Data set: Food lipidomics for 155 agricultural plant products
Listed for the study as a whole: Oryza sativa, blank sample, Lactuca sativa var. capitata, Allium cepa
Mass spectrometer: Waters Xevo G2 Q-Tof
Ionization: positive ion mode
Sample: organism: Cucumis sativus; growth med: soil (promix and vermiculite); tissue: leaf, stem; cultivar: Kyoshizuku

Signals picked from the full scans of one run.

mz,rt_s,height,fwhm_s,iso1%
756.567,717,4.0e2,5,-
872.573,717,7.3e2,6,16
969.928,717,5.9e2,3,-
427.374,717,6.1e2,6,-
171.150,717,5.5e2,6,-
714.504,718,8.2e2,6,-
199.170,718,5.8e2,5,-
188.202,718,3.5e2,2,-
111.094,718,6.8e2,5,-
713.505,718,3.4e2,3,-
968.931,718,7.2e2,3,-
689.489,718,4.7e2,5,-
710.471,719,5.0e2,4,-
1388.277,719,4.2e2,6,-
125.108,720,6.6e2,3,-
156.140,720,3.8e2,3,-
969.942,720,3.8e2,3,-
427.382,720,4.0e2,3,-
688.498,720,7.4e2,2,-
169.117,720,4.2e2,1,-
190.957,720,9.8e2,3,-
207.154,720,5.6e2,2,-
893.550,720,4.8e2,6,-
392.290,721,6.1e2,2,-
691.513,721,5.6e2,4,-
137.104,721,3.8e2,1,-
129.103,721,5.5e2,4,-
689.497,721,5.5e2,1,-
111.090,721,6.4e2,4,-
695.453,721,4.7e2,2,-
171.131,721,3.4e2,2,-
688.484,722,9.7e2,5,-
155.118,722,7.0e2,5,-
183.146,722,1.0e3,2,-
871.567,722,7.0e2,3,-
137.107,722,4.6e2,3,-
139.123,722,6.2e2,9,-
894.546,722,4.3e2,8,-
695.468,722,3.9e2,6,-
717.441,723,4.6e2,2,-
778.533,723,3.8e2,1,-
1387.289,723,3.6e2,2,-
536.426,723,3.4e2,3,-
190.958,723,1.2e3,5,-
142.121,723,4.9e2,3,-
690.526,723,4.4e2,2,-
713.501,723,4.0e2,4,-
129.107,723,5.9e2,1,-
151.121,723,5.9e2,6,-
428.383,723,3.5e2,3,-
170.129,723,1.3e3,16,-
716.515,724,3.9e2,5,-
450.353,724,3.8e2,5,-
694.440,724,3.8e2,2,-
712.486,724,9.1e2,14,30
149.025,724,8.5e2,3,-
156.138,724,4.2e2,4,-
170.150,724,3.8e2,3,-
436.341,725,3.7e2,4,-
155.121,725,6.4e2,3,-
158.155,725,4.8e2,2,-
301.216,725,4.3e2,1,-
714.503,725,5.7e2,2,-
693.431,725,4.8e2,3,-
171.147,725,4.2e2,2,-
199.166,725,3.5e2,2,-
716.532,726,4.7e2,2,-
392.286,726,5.6e2,4,-
688.479,726,9.1e2,2,-
756.553,726,3.7e2,1,-
427.368,726,3.6e2,3,-
171.139,726,3.5e2,4,-
171.151,727,5.3e2,4,-
893.543,727,3.5e2,2,-
758.565,727,5.0e2,4,-
409.379,727,4.1e2,2,-
688.505,727,5.2e2,2,-
536.435,727,4.3e2,2,-
392.280,728,4.3e2,3,-
169.133,728,1.6e3,14,-
142.122,728,5.3e2,4,-
149.931,728,1.3e3,12,-
689.502,728,3.7e2,5,-
690.501,729,6.0e2,1,-
188.957,729,9.5e2,2,-
129.102,729,7.1e2,2,-
1388.259,729,4.3e2,2,-
155.122,729,4.7e2,2,-
893.561,730,8.2e2,2,-
409.379,730,5.1e2,5,-
871.575,730,9.6e2,8,39
427.377,730,7.4e2,5,-
893.530,730,5.5e2,7,-
183.143,730,8.9e2,2,-
149.026,730,8.2e2,4,-
450.360,730,4.4e2,2,-
392.288,730,4.0e2,3,-
713.488,730,3.5e2,2,-
237.109,730,3.5e2,1,-
188.961,731,1.0e3,1,-
